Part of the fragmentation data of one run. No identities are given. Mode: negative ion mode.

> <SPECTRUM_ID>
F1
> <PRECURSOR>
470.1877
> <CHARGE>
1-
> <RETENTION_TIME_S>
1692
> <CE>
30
m/z	rel_int
61.9882	100
119.9239	23
157.3206	21
101.2944	20
142.6951	20
58.2322	20
91.1187	19

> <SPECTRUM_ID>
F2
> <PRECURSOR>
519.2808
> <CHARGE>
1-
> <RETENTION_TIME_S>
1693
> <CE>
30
m/z	rel_int
59.0138	100
463.3140	82
100.9346	80
263.3095	80
249.7502	79
61.0890	79

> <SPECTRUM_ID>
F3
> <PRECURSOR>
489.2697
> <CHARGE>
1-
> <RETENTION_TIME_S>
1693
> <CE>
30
m/z	rel_int
59.0139	100
61.9882	97
87.0086	60
100.9337	51
143.0708	47

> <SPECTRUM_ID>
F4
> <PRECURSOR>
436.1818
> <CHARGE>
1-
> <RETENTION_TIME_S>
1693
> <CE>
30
m/z	rel_int
61.9885	100
111.1516	31
130.1633	30
98.3017	29

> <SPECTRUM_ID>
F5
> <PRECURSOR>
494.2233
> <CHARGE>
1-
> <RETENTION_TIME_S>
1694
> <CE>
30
m/z	rel_int
61.9884	100
301.1710	29
76.1305	29
116.7945	27
225.0456	25
120.4538	25
119.5537	24
256.4892	24
81.2019	23
248.3266	22

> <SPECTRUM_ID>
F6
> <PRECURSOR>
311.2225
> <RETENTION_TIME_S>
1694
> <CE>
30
m/z	rel_int
311.2220	100
66.4588	70
225.9962	64
67.6462	64
67.1679	64
52.5830	61
103.0202	57
51.4239	53

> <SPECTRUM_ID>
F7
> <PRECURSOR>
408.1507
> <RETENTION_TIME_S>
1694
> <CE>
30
m/z	rel_int
61.9883	100
282.4437	29
58.3690	27
102.5557	26
137.7622	24
99.1840	24
358.7596	24

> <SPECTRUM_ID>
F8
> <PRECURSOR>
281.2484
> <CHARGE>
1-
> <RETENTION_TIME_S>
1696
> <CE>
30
m/z	rel_int
281.2485	100
249.6484	1
251.3795	1
152.6342	1
67.7898	1
84.4755	1

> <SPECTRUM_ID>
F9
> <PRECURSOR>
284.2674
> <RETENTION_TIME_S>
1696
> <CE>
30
m/z	rel_int
284.2684	100
59.0138	12
121.0293	10
105.4459	8
103.8318	8

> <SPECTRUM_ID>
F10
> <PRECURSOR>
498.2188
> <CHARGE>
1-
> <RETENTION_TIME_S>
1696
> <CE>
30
m/z	rel_int
61.9883	100
136.9718	24
388.7416	22
95.0444	21

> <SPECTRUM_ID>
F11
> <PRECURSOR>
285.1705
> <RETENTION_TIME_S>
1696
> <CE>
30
m/z	rel_int
87.0087	100
285.1732	91
59.0138	87
202.9878	82
65.0516	62

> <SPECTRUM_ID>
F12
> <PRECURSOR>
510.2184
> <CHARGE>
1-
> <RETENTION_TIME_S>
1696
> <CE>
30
m/z	rel_int
61.9883	100
200.9657	24
229.1944	22
55.9821	21
268.2510	21
295.3450	21
216.7835	19

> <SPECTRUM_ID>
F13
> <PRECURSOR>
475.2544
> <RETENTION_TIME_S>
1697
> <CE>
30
m/z	rel_int
217.0035	100
59.0141	86
61.9883	72
369.9559	44
415.2374	42
94.8776	42
322.7720	40
67.9246	39
292.3275	38

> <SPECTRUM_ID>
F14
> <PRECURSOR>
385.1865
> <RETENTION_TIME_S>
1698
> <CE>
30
m/z	rel_int
59.0139	100
385.1895	79
208.5794	55

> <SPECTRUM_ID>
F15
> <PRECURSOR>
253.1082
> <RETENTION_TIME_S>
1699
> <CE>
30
m/z	rel_int
209.1555	100
230.8408	23
119.9153	21

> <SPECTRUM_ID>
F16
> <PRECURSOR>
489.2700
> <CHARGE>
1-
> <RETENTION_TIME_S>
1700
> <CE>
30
m/z	rel_int
59.0138	100
100.9334	56
146.0998	54
152.9921	54

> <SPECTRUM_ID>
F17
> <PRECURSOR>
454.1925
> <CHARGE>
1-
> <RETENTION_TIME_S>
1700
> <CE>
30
m/z	rel_int
61.9884	100
240.5661	25
114.8010	24
142.4922	23
136.0121	21
76.7550	21
57.0005	20
53.5065	19

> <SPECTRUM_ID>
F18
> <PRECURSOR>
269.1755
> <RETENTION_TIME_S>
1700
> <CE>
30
m/z	rel_int
269.1791	100
57.9411	59

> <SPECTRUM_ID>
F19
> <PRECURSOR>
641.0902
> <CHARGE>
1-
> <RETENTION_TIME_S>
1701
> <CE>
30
m/z	rel_int
94.9971	100
100.9339	77
173.0254	70
175.0228	69

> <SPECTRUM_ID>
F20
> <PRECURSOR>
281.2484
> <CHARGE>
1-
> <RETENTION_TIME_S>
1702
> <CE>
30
m/z	rel_int
281.2486	100
194.3954	2
205.6533	1
204.5132	1
101.5779	1
81.3163	1
69.0094	1
62.0981	1

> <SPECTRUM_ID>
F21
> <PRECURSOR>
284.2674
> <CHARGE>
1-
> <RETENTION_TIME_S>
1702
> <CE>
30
m/z	rel_int
284.2675	100
58.9279	11
60.1570	11
78.3712	10
67.6206	10
66.0814	9

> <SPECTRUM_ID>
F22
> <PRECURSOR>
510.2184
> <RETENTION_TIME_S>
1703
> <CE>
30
m/z	rel_int
61.9884	100
291.1021	23
159.0682	23
137.9718	22

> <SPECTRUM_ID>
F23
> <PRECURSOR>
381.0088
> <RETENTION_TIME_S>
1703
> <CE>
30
m/z	rel_int
217.0037	100
61.9882	29
189.1093	17

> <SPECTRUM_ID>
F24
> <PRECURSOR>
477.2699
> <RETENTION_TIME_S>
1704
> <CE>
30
m/z	rel_int
59.0137	100
61.9883	76
97.0659	53
261.8973	44
73.0301	43

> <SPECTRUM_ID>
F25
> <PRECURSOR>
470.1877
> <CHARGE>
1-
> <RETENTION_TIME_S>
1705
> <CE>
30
m/z	rel_int
61.9884	100
85.8023	27
330.5178	25
199.6249	23
315.7719	23

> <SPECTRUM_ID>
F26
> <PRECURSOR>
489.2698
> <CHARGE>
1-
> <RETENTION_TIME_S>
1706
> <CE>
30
m/z	rel_int
59.0139	100
87.0087	54
100.9332	49
133.4738	38

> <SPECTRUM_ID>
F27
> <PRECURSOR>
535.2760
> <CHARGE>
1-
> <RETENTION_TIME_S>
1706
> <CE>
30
m/z	rel_int
61.9884	100
59.9222	75
533.6949	66
468.0662	63
257.1378	58
529.1405	58

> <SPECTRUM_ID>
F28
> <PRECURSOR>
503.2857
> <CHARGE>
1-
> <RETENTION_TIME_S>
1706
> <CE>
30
m/z	rel_int
59.0141	100
61.9883	53
100.9333	48
69.9247	39
213.0815	36

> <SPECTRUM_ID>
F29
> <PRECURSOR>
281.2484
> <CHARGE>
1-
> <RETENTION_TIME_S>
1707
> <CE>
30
m/z	rel_int
281.2485	100
119.3738	1
138.3579	1
75.3018	1

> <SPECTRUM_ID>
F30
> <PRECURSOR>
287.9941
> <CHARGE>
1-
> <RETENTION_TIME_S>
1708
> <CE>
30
m/z	rel_int
59.0139	100
227.9727	19
80.5427	10
88.4701	9
72.8030	9
86.3440	9
54.6391	9

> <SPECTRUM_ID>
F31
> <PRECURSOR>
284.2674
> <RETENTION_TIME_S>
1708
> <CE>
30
m/z	rel_int
284.2674	100
108.5145	9
67.8578	9
164.1098	9
59.0139	8
115.7954	8
120.6298	8
53.7119	7

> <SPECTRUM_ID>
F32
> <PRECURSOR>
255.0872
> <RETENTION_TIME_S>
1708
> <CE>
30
m/z	rel_int
94.0996	100

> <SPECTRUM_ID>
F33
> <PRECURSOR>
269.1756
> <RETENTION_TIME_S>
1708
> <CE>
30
m/z	rel_int
81.1131	100

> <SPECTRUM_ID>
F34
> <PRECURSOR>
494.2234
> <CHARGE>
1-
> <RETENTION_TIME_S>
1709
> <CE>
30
m/z	rel_int
61.9883	100
275.4735	28
58.0792	27
254.5332	25
154.3060	25
311.1823	25
60.1983	23
172.7787	23

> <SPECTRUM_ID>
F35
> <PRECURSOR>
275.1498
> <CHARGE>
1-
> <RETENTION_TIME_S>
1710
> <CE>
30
m/z	rel_int
275.1524	100
59.0140	94
143.0719	73
87.0086	57

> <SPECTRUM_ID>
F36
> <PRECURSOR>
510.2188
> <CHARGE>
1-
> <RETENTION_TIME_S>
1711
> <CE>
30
m/z	rel_int
61.9883	100
85.0822	24
396.1791	24
68.0575	23
214.0638	21
216.9791	21

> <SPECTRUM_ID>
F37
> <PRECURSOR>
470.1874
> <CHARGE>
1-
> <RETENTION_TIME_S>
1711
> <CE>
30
m/z	rel_int
61.9885	100
269.7155	27
102.4398	22
69.2046	22
163.9166	21
62.4207	20

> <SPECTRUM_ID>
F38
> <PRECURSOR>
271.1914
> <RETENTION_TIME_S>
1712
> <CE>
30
m/z	rel_int
271.1906	100
249.1220	42

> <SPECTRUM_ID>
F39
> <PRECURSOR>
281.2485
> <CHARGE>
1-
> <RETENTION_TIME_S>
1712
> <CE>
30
m/z	rel_int
281.2486	100
114.1400	1
114.7927	1
79.4270	1
63.8961	1
81.2652	1
123.7358	1
179.6716	1

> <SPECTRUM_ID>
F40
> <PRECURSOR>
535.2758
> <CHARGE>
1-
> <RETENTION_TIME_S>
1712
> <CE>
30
m/z	rel_int
59.0138	100
100.9334	72
272.0719	58
155.1871	50
472.2256	50
258.2098	48
144.0262	48
219.8352	48
213.0146	45
182.8326	44

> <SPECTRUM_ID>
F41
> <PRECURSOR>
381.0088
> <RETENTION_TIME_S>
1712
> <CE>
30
m/z	rel_int
217.0028	100
61.9885	25
251.1871	20
78.8801	15

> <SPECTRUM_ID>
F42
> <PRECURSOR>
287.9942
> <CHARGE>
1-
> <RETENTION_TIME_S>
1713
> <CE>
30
m/z	rel_int
59.0138	100
227.9742	14
124.1682	9
100.9917	8

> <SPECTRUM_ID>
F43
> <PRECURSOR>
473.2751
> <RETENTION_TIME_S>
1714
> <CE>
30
m/z	rel_int
59.0139	100
175.9337	37
113.7349	34
129.9470	33
110.4391	32

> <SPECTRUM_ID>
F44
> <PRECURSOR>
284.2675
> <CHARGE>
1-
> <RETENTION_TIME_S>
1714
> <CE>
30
m/z	rel_int
284.2672	100
59.0142	13
60.2603	10
96.6835	10
98.8068	9
64.6934	9
65.7345	9
78.7148	8

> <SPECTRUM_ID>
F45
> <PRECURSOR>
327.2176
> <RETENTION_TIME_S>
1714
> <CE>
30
m/z	rel_int
105.9013	100
322.8249	91
133.1223	90
309.9383	89
119.0112	75

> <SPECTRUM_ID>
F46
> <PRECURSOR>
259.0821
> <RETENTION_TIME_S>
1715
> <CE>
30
m/z	rel_int
87.0090	100
59.0139	98
259.0851	50
177.1943	27

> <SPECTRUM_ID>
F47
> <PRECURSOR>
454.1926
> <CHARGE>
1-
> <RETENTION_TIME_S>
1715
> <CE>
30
m/z	rel_int
61.9883	100
351.3087	25
307.9194	24
128.9422	23

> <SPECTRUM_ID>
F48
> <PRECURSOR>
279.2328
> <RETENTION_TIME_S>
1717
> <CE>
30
m/z	rel_int
279.2331	100
189.5935	7

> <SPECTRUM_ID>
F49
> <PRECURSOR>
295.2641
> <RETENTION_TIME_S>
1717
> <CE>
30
m/z	rel_int
295.2640	100
54.3719	12

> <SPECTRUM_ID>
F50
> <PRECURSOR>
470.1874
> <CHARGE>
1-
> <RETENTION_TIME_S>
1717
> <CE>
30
m/z	rel_int
61.9883	100
321.8139	21
459.3765	20
183.9332	18

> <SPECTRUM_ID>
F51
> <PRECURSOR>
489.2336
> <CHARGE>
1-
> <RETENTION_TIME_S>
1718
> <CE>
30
m/z	rel_int
153.8024	100
61.9885	99
112.9670	86
192.0979	81

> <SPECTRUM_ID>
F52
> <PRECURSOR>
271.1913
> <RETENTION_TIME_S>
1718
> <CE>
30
m/z	rel_int
271.1916	100
59.0139	72

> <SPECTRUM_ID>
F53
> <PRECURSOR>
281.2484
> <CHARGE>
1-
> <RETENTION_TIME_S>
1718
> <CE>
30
m/z	rel_int
281.2486	100
102.9638	1
96.9346	1
96.0608	1

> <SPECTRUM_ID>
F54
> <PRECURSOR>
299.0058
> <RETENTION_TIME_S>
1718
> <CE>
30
m/z	rel_int
217.0032	100
59.0141	16
87.0085	9
110.0002	8

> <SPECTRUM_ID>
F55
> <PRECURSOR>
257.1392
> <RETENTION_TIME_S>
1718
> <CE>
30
m/z	rel_int
257.1412	100
87.0089	72
153.0942	69
59.0140	65
81.0149	41

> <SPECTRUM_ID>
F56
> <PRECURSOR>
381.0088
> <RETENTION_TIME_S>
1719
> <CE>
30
m/z	rel_int
217.0025	100
61.9882	21
86.0429	16
96.6165	14

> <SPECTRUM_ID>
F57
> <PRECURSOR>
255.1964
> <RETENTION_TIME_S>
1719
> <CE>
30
m/z	rel_int
255.2326	100
255.1976	10
255.2606	2
254.9483	1

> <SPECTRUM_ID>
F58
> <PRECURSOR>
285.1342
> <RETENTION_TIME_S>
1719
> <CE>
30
m/z	rel_int
59.0136	100

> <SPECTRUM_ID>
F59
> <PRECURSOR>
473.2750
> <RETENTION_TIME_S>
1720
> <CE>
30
m/z	rel_int
59.0139	100
87.0092	47
61.9884	29
97.0659	27
135.8995	26
229.7743	26
213.8562	26
79.8804	26

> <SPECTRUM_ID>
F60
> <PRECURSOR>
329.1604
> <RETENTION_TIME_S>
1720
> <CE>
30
m/z	rel_int
59.0138	100
329.1642	87
87.0089	56
269.1017	43
307.9979	36
217.1073	34
105.0597	34

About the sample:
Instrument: Thermo Orbitrap ID-X Tribrid
Sample: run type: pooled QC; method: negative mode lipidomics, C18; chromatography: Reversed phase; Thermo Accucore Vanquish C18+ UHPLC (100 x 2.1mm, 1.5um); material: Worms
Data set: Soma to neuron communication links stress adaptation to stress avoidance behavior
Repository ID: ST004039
